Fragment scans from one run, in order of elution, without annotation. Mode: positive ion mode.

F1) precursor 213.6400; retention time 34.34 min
{"moz": [57.0710,109.0528,110.0601,122.0606,135.0447,163.0498,164.0585,178.0737,178.1230,179.0816,191.0825,192.1377,206.1548],
 "h": [13,34,10,8,10,8,5,54,5,100,5,9,5]}

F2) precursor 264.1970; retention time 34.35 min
{"moz": [71.0470,87.0422,134.0600,148.0757,240.9101,246.1849,264.1958],
 "h": [4,4,29,6,6,54,100]}

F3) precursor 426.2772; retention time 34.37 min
{"moz": [161.0704,175.0867,177.0662,179.0819,234.1852,248.2012,250.2172,349.2522,380.2697,381.2538,391.2377,394.2487,408.2645,409.2489,426.2764],
 "h": [5,86,36,5,25,21,8,9,100,29,11,11,71,87,11]}

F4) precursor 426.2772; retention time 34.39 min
{"moz": [161.0709,175.0867,177.0661,179.0816,234.1854,248.2004,250.2165,349.2530,366.2545,380.2694,381.2535,391.2375,394.2490,408.2646,409.2486,426.2760],
 "h": [6,84,34,5,25,21,10,11,8,100,28,9,10,73,86,14]}

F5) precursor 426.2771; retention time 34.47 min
{"moz": [175.0867,177.0658,234.1844,248.2008,250.2169,349.2519,380.2693,381.2533,391.2377,394.2488,408.2653,409.2484,426.2771],
 "h": [78,33,22,28,8,9,100,28,11,9,66,81,9]}

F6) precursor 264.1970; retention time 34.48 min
{"moz": [50.0308,55.0736,77.9130,119.8435,134.0601,148.0765,240.9090,246.1858,264.1955],
 "h": [4,4,4,4,32,8,6,62,100]}

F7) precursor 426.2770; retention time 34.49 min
{"moz": [161.0720,175.0867,177.0659,234.1857,248.2006,349.2523,366.2543,380.2693,381.2539,391.2391,394.2522,408.2646,409.2490,426.2779],
 "h": [9,80,36,26,24,10,10,100,27,9,12,74,76,11]}

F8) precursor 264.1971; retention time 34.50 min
{"moz": [88.1044,134.0605,148.0760,220.0270,240.9114,246.1859,264.1955],
 "h": [4,31,10,5,6,63,100]}

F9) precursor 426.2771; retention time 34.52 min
{"moz": [175.0867,177.0660,234.1855,248.2007,250.2172,349.2517,366.2552,380.2693,381.2538,391.2383,394.2495,408.2648,409.2485],
 "h": [88,33,27,22,8,9,7,100,35,12,13,76,95]}

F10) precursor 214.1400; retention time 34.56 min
{"moz": [57.0710,71.0864,96.0450,109.0527,110.0614,122.0602,149.9405,150.0916,163.0509,178.0737,178.1230,179.0815,180.0850,191.0814,192.1385,206.1541],
 "h": [14,5,5,36,9,9,7,4,8,52,5,100,10,6,7,6]}

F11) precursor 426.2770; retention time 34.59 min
{"moz": [175.0867,177.0658,234.1850,248.2006,250.2163,349.2515,366.2553,380.2693,381.2530,391.2373,394.2502,408.2651,409.2486],
 "h": [89,32,26,26,9,11,7,100,33,7,13,75,82]}

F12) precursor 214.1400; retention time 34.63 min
{"moz": [57.0710,71.0864,109.0528,110.0610,122.0602,149.9408,150.0914,163.0505,164.0583,164.1075,178.0738,178.1230,179.0816,180.0842,191.0813,192.1388],
 "h": [14,4,35,9,8,7,5,9,6,5,55,4,100,8,7,7]}

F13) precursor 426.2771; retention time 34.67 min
{"moz": [175.0867,177.0658,234.1850,248.2006,250.2169,316.2278,349.2528,366.2533,380.2694,381.2531,391.2366,394.2506,408.2648,409.2486],
 "h": [82,27,26,19,7,6,9,6,100,27,5,12,71,80]}

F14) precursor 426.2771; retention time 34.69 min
{"moz": [161.0714,175.0866,177.0659,234.1850,248.2001,250.2176,349.2516,366.2536,380.2694,381.2532,391.2390,394.2523,408.2647,409.2486],
 "h": [8,74,33,22,23,6,8,6,100,31,8,9,63,76]}

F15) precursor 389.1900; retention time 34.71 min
{"moz": [168.0515,212.1061,303.1495,329.1284,371.1759,389.1852],
 "h": [5,7,9,11,36,100]}

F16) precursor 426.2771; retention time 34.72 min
{"moz": [161.0719,175.0867,177.0657,234.1854,248.2003,250.2181,349.2523,366.2560,380.2694,381.2531,391.2389,394.2488,408.2649,409.2488],
 "h": [8,84,40,28,23,8,10,7,100,32,10,12,81,89]}

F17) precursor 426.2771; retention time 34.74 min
{"moz": [175.0866,177.0658,234.1858,248.2013,250.2166,349.2504,380.2696,381.2533,391.2376,394.2495,408.2650,409.2484],
 "h": [78,36,26,19,8,11,100,27,9,12,70,86]}

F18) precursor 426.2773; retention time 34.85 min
{"moz": [175.0868,177.0659,234.1849,248.2011,250.2171,349.2516,366.2540,380.2696,381.2527,391.2382,394.2489,408.2651,409.2487],
 "h": [82,34,27,24,9,10,7,100,33,7,7,67,82]}

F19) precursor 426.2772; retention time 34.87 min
{"moz": [175.0867,177.0661,234.1857,248.2007,250.2166,349.2526,366.2535,380.2695,381.2534,391.2380,394.2496,408.2651,409.2487,426.2759],
 "h": [82,33,26,22,7,9,7,100,28,10,13,64,83,11]}

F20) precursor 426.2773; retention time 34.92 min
{"moz": [161.0712,175.0867,177.0662,234.1855,248.2001,250.2160,349.2514,366.2541,377.2224,380.2696,381.2531,391.2372,394.2487,408.2650,409.2489,426.2764],
 "h": [4,89,33,21,22,5,8,5,5,100,28,5,12,73,90,13]}

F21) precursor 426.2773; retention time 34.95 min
{"moz": [161.0711,175.0866,177.0663,234.1847,248.2007,250.2177,349.2510,366.2523,380.2696,381.2541,391.2404,394.2483,408.2654,409.2486,426.2773],
 "h": [5,85,35,25,22,8,11,8,100,28,7,9,74,80,9]}

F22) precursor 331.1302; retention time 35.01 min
{"moz": [80.8795,103.1389,108.1441,135.0470,227.1181,252.2228,253.0972,269.1283,271.1075,287.1392],
 "h": [4,5,5,5,36,5,7,44,100,25]}

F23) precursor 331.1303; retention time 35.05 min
{"moz": [227.1179,253.0980,269.1285,271.1077,287.1387],
 "h": [42,9,58,100,35]}

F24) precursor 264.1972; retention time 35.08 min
{"moz": [59.9898,68.9482,134.0600,148.0760,164.0327,193.9937,240.9114,246.1854,264.1957],
 "h": [2,3,29,15,3,4,4,46,100]}

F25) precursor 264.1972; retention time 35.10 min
{"moz": [80.9009,134.0602,148.0763,246.1849,264.1957],
 "h": [2,32,7,55,100]}

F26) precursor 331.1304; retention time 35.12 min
{"moz": [227.1180,253.0972,269.1285,271.1076,285.1246,287.1386],
 "h": [40,9,53,100,6,28]}

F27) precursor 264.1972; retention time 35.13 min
{"moz": [73.9190,120.8781,134.0603,148.0759,246.1852,264.1957],
 "h": [3,3,27,14,58,100]}

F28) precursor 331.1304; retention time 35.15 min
{"moz": [227.1179,253.0981,269.1286,271.1076,285.1239,287.1390],
 "h": [32,8,55,100,7,29]}

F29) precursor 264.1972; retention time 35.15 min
{"moz": [134.0600,148.0759,189.1149,246.1853,264.1957],
 "h": [27,12,4,69,100]}

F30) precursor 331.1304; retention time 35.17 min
{"moz": [227.1179,253.0979,269.1286,271.1079,285.1226,287.1397],
 "h": [38,4,54,100,4,29]}

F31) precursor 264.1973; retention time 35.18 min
{"moz": [106.8972,134.0601,148.0761,246.1852,264.1956],
 "h": [2,27,14,58,100]}

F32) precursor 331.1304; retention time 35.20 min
{"moz": [119.0907,190.8260,194.9357,198.8172,227.1175,253.0978,269.0633,269.1281,271.1079,285.1221,287.1389],
 "h": [4,5,4,5,43,7,4,60,100,4,24]}

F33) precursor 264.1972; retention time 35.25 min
{"moz": [134.0602,148.0754,225.0423,246.1855,264.1957],
 "h": [24,10,2,53,100]}

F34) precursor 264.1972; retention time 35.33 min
{"moz": [134.0601,148.0759,212.2010,246.1853,264.1956],
 "h": [29,14,2,61,100]}

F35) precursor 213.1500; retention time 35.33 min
{"moz": [88.0765,135.0446,148.1003],
 "h": [37,100,12]}

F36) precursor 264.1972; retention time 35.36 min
{"moz": [134.0601,148.0758,246.1854,264.1958],
 "h": [25,11,63,100]}

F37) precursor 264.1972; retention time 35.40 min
{"moz": [134.0602,148.0758,189.1144,246.1852,264.1957],
 "h": [28,15,3,52,100]}

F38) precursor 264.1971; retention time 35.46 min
{"moz": [53.9510,134.0604,148.0763,246.1851,264.1956],
 "h": [2,30,15,56,100]}

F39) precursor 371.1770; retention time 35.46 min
{"moz": [73.0479,91.0581,94.0295,111.0439,129.0546,135.1261,147.0655,261.1855,285.0096,315.8440,317.6918,371.1757],
 "h": [3,11,34,4,5,2,11,11,5,3,3,100]}

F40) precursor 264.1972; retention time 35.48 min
{"moz": [134.0603,148.0759,189.1148,242.9931,246.1852,264.1956],
 "h": [29,10,2,2,48,100]}

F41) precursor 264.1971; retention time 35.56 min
{"moz": [134.0602,148.0759,246.1854,264.1957],
 "h": [26,14,56,100]}

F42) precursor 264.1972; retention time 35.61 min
{"moz": [134.0601,148.0758,246.1854,264.1959],
 "h": [27,12,59,100]}

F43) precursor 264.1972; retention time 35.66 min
{"moz": [114.9503,134.0603,148.0762,246.1853,264.1958],
 "h": [2,23,13,53,100]}

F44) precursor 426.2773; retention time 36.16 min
{"moz": [96.0120,175.0866,177.0658,177.0803,234.1858,250.1012,290.3214,345.3421,363.0685,380.2681,381.2539,391.2367,408.2668,409.2497],
 "h": [6,66,15,6,39,6,8,7,8,100,29,9,66,100]}

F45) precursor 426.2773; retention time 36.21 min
{"moz": [149.1353,174.2051,175.0867,177.0663,210.7565,234.1850,250.2144,349.2516,380.2699,381.2530,391.2375,408.2645,409.2491],
 "h": [5,5,72,31,4,37,5,7,100,29,7,75,99]}

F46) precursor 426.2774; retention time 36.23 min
{"moz": [170.0108,175.0871,177.0661,195.8995,220.0624,234.1859,248.2016,349.2500,365.2582,380.2697,381.2534,391.2371,408.2649,409.2490,410.4093,426.2818],
 "h": [5,78,9,5,5,44,6,10,6,100,44,7,76,99,6,6]}

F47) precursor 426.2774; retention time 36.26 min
{"moz": [97.9841,161.0721,175.0866,177.0665,234.1859,349.2515,363.2397,380.2693,381.2518,391.2386,408.2661,409.2487,426.2837],
 "h": [4,6,87,25,32,8,4,100,43,15,74,98,5]}

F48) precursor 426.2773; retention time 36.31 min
{"moz": [161.0703,175.0865,177.0663,234.1848,243.9532,262.0254,349.2499,380.2699,381.2519,391.2376,408.2664,409.2485],
 "h": [5,71,21,30,4,4,6,97,32,7,63,100]}

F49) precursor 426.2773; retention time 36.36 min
{"moz": [175.0867,177.0662,234.1850,248.2004,349.2517,380.2693,381.2538,391.2385,394.2446,408.2648,409.2493],
 "h": [67,18,23,5,6,87,31,11,4,62,100]}

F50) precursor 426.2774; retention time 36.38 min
{"moz": [161.0712,175.0866,177.0656,234.1849,248.2021,349.2509,380.2692,381.2535,391.2400,408.2652,409.2491],
 "h": [4,78,21,36,4,6,96,30,7,72,100]}

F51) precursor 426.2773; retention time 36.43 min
{"moz": [175.0867,177.0663,206.1902,234.1847,248.2021,300.3574,380.2699,381.2534,391.2386,408.2647,409.2491,426.2770],
 "h": [83,20,4,32,5,5,95,42,8,73,100,8]}

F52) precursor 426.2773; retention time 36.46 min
{"moz": [175.0867,177.0663,234.1850,349.2546,363.2413,380.2696,381.2523,391.2369,394.2475,408.2643,409.2485,426.2815],
 "h": [84,13,35,5,4,88,37,11,6,70,100,5]}

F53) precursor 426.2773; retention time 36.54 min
{"moz": [175.0865,177.0653,234.1848,248.2019,349.2509,363.2422,366.2538,380.2694,381.2540,391.2379,394.2502,408.2652,409.2490,426.2746],
 "h": [94,25,36,5,12,4,6,100,40,12,5,76,98,13]}

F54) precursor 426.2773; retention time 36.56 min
{"moz": [161.0712,175.0868,177.0662,234.1849,248.2003,380.2695,381.2528,391.2378,408.2644,409.2490,426.2737],
 "h": [5,72,16,25,5,81,34,12,61,100,13]}

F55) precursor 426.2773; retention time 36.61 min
{"moz": [161.0715,175.0866,177.0666,234.1855,248.2015,349.2519,363.2459,365.2597,366.2557,380.2694,381.2530,391.2392,408.2652,409.2483],
 "h": [6,69,12,32,9,10,5,4,5,96,37,11,67,100]}

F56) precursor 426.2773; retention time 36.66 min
{"moz": [161.0711,175.0868,177.0663,234.1855,349.2513,365.2592,380.2697,381.2527,391.2377,408.2651,409.2486,426.2816],
 "h": [5,63,13,33,14,4,94,33,10,73,100,4]}

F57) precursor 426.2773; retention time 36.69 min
{"moz": [161.0711,175.0868,177.0657,234.1852,380.2695,381.2533,391.2390,394.2484,408.2653,409.2488,426.2820],
 "h": [5,77,20,28,97,41,12,8,68,100,7]}

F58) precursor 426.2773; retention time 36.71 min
{"moz": [175.0868,177.0659,234.1853,349.2515,380.2694,381.2534,391.2391,408.2651,409.2487,426.2773],
 "h": [74,19,32,5,92,29,13,73,100,11]}

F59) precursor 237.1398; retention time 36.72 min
{"moz": [55.9354,69.9874,169.9329,172.9522,201.7719,201.9235,213.9229,213.9405,237.1390],
 "h": [2,3,4,11,2,4,23,6,100]}

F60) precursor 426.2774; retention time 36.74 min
{"moz": [161.0716,175.0869,177.0654,234.1853,349.2511,366.2546,380.2699,381.2534,391.2376,408.2651,409.2486,426.2778],
 "h": [9,76,17,28,10,5,92,36,5,69,100,10]}

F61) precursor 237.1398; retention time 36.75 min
{"moz": [54.0258,55.9356,169.9329,172.9525,212.9675,213.9230,213.9418,218.0490,237.1387],
 "h": [2,4,4,15,3,27,11,5,100]}

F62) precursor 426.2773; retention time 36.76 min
{"moz": [161.0708,175.0867,177.0660,234.1854,248.2007,349.2515,366.2527,380.2694,381.2540,391.2398,394.2479,408.2652,409.2484],
 "h": [8,84,18,32,8,11,8,100,34,5,9,75,92]}

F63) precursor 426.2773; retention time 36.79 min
{"moz": [175.0867,177.0653,234.1853,248.2027,349.2511,380.2695,381.2536,391.2374,408.2652,409.2487],
 "h": [80,18,36,4,10,100,33,10,69,99]}

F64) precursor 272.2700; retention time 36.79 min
{"moz": [57.0711,58.0744,71.0866,212.0907,229.0971,230.1003,240.0854,258.0955,272.2670],
 "h": [13,4,5,16,5,34,4,100,32]}

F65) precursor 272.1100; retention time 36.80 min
{"moz": [57.0709,71.0866,84.9604,103.0756,212.0901,229.0965,230.1010,258.0957,272.1104],
 "h": [16,6,5,5,26,4,30,100,25]}

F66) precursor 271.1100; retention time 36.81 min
{"moz": [57.0716,71.0873,103.0759,211.0867,229.0972,239.0812,257.0921,271.1075],
 "h": [9,5,8,23,39,5,100,23]}

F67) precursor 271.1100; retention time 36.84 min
{"moz": [57.0710,71.0865,103.0759,117.0915,211.0866,229.0973,239.0812,257.0921,271.1076],
 "h": [8,5,5,5,24,38,6,100,24]}

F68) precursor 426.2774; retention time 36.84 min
{"moz": [161.0712,175.0867,177.0658,234.1848,248.2012,349.2528,380.2696,381.2529,391.2384,408.2659,409.2490,426.2796],
 "h": [4,74,17,33,6,5,95,35,5,70,100,5]}

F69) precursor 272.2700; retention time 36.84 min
{"moz": [57.0710,103.0760,212.0903,229.0980,230.1010,240.0849,257.0922,258.0956,272.2673],
 "h": [4,7,18,4,36,8,9,100,26]}

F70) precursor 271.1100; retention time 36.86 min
{"moz": [57.0710,71.0865,103.0760,211.0865,229.0972,239.0815,257.0920,271.1078],
 "h": [7,4,6,24,41,6,100,24]}

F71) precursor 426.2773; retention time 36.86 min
{"moz": [161.0714,175.0865,177.0660,234.1848,248.2010,349.2525,380.2697,381.2540,391.2379,394.2516,408.2655,409.2487],
 "h": [5,82,18,26,4,9,100,41,11,6,83,100]}

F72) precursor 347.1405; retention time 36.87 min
{"moz": [158.0599,172.0396,186.0552,230.0813,329.1277,347.1390],
 "h": [2,6,12,50,2,100]}

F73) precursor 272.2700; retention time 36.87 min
{"moz": [57.0709,103.0759,212.0898,229.0966,230.1004,258.0954,272.2664],
 "h": [7,7,22,6,38,100,21]}

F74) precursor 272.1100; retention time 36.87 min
{"moz": [71.0865,212.0903,229.0976,230.1006,257.0926,258.0954,272.1104],
 "h": [5,23,5,37,9,100,27]}

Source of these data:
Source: Streptomyces coelicolor
Instrument: Diones UltiMate 3000
Preparation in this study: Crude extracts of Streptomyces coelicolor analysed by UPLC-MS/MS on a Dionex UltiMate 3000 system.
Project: Streptomyces data August 2019
Accession: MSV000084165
